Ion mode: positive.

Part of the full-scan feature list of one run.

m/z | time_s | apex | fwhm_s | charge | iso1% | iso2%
117.938 | 1078 | 2.8e1 | 13 | - | - | -
144.989 | 1078 | 2.7e1 | 4 | - | - | -
127.970 | 1078 | 1.9e1 | 6 | - | - | -
404.808 | 1078 | 1.3e1 | 4 | - | - | -
126.961 | 1079 | 3.0e1 | 3 | - | - | -
136.462 | 1079 | 2.3e1 | 8 | - | - | -
109.022 | 1079 | 2.3e1 | 11 | - | - | -
208.414 | 1079 | 1.4e1 | 5 | - | - | -
125.968 | 1079 | 1.2e1 | 8 | - | - | -
273.899 | 1079 | 1.0e1 | 3 | - | - | -
263.871 | 1079 | 4.3e1 | 3 | - | - | -
131.975 | 1079 | 2.7e1 | 6 | - | - | -
525.718 | 1080 | 2.1e1 | 7 | - | - | -
257.888 | 1080 | 1.1e1 | 6 | - | - | -
285.893 | 1080 | 2.3e1 | 4 | - | - | -
244.389 | 1080 | 8.1e0 | 6 | - | - | -
304.897 | 1081 | 4.2e1 | 6 | - | - | -
140.962 | 1081 | 2.8e1 | 3 | - | - | -
301.898 | 1081 | 1.8e1 | 2 | - | - | -
435.723 | 1081 | 1.0e1 | 3 | - | - | -
302.907 | 1081 | 9.3e0 | 5 | - | - | -
117.935 | 1081 | 2.8e1 | 14 | - | - | -
153.959 | 1081 | 1.4e1 | 4 | - | - | -
510.844 | 1081 | 1.1e1 | 5 | - | - | -
153.991 | 1081 | 9.1e0 | 3 | - | - | -
361.812 | 1082 | 1.4e1 | 5 | - | - | -
330.800 | 1082 | 1.0e1 | 3 | - | - | -
270.898 | 1082 | 2.9e1 | 4 | - | - | -
305.905 | 1082 | 2.0e1 | 5 | - | - | -
103.955 | 1082 | 1.1e1 | 4 | - | - | -
480.724 | 1083 | 3.7e1 | 8 | - | - | -
129.955 | 1083 | 1.5e1 | 7 | - | - | -
527.697 | 1083 | 8.1e0 | 4 | - | - | -
201.006 | 1083 | 2.7e1 | 5 | - | - | -
238.373 | 1083 | 2.3e1 | 9 | - | - | -
597.654 | 1083 | 2.1e1 | 9 | - | - | -
289.895 | 1083 | 1.7e1 | 4 | - | - | -
256.896 | 1084 | 2.8e1 | 6 | - | - | -
102.015 | 1084 | 1.5e1 | 7 | - | - | -
420.780 | 1084 | 1.2e1 | 5 | - | - | -
318.800 | 1084 | 4.5e1 | 9 | - | - | -
140.963 | 1084 | 2.9e1 | 5 | - | - | -
276.901 | 1084 | 2.8e1 | 6 | - | - | -
126.964 | 1084 | 2.4e1 | 7 | - | - | -
131.974 | 1084 | 2.3e1 | 5 | - | - | -
295.888 | 1084 | 1.2e1 | 4 | - | - | -
127.963 | 1084 | 1.1e1 | 5 | - | - | -
218.874 | 1085 | 2.5e1 | 3 | - | - | -
454.808 | 1085 | 1.4e1 | 3 | - | - | -
176.969 | 1085 | 1.3e1 | 4 | - | - | -
230.893 | 1085 | 1.5e1 | 4 | - | - | -
449.807 | 1085 | 8.1e0 | 3 | - | - | -
262.868 | 1086 | 3.1e1 | 5 | - | - | -
109.017 | 1086 | 1.1e1 | 4 | - | - | -
319.804 | 1086 | 7.1e0 | 6 | - | - | -
259.896 | 1086 | 5.2e1 | 7 | - | - | -
244.872 | 1087 | 3.4e1 | 9 | - | - | -
509.725 | 1087 | 2.7e1 | 7 | - | - | -
108.966 | 1087 | 1.2e1 | 10 | - | - | -
365.794 | 1087 | 1.2e1 | 4 | - | - | -
263.869 | 1087 | 4.6e1 | 9 | - | - | -
479.726 | 1087 | 8.1e0 | 3 | - | - | -
365.801 | 1088 | 9.1e0 | 5 | - | - | -
303.892 | 1088 | 4.1e1 | 5 | - | - | -
185.922 | 1088 | 1.2e1 | 6 | - | - | -
146.975 | 1088 | 1.2e1 | 5 | - | - | -
193.918 | 1088 | 1.1e1 | 3 | - | - | -
598.667 | 1088 | 9.1e0 | 3 | - | - | -
453.784 | 1089 | 3.8e1 | 6 | - | - | -
238.373 | 1089 | 1.4e1 | 4 | - | - | -
480.723 | 1089 | 2.4e1 | 4 | - | - | -
156.973 | 1089 | 2.3e1 | 5 | - | - | -
140.995 | 1089 | 1.7e1 | 4 | - | - | -
111.518 | 1089 | 7.5e0 | 4 | - | - | -
293.853 | 1090 | 1.8e1 | 5 | - | - | -
115.970 | 1091 | 4.1e1 | 4 | - | - | -
112.020 | 1091 | 1.8e1 | 6 | - | - | -
125.971 | 1091 | 1.1e1 | 9 | - | - | -
270.894 | 1091 | 1.0e1 | 4 | - | - | -
507.735 | 1091 | 7.1e0 | 4 | - | - | -
160.980 | 1092 | 1.2e1 | 4 | - | - | -
291.871 | 1092 | 1.3e1 | 6 | - | - | -
141.853 | 1092 | 8.1e0 | 3 | - | - | -
111.973 | 1093 | 6.2e1 | 12 | - | - | -
112.958 | 1093 | 2.8e1 | 6 | - | - | -
100.508 | 1093 | 2.1e1 | 7 | - | - | -
124.956 | 1093 | 7.1e0 | 4 | - | - | -
263.875 | 1094 | 3.6e1 | 4 | - | - | -
117.941 | 1095 | 2.8e1 | 4 | - | - | -
100.937 | 1095 | 1.3e1 | 10 | - | - | -
137.964 | 1095 | 1.1e1 | 3 | - | - | -
142.613 | 1095 | 7.1e0 | 5 | - | - | -
264.873 | 1095 | 1.0e1 | 4 | - | - | -
276.900 | 1096 | 2.4e1 | 6 | - | - | -
265.889 | 1096 | 8.1e0 | 6 | - | - | -
147.973 | 1096 | 7.1e0 | 5 | - | - | -
259.888 | 1097 | 2.5e1 | 4 | - | - | -
193.928 | 1097 | 2.1e1 | 13 | - | - | -
149.954 | 1097 | 1.5e1 | 6 | - | - | -
291.861 | 1097 | 1.2e1 | 4 | - | - | -
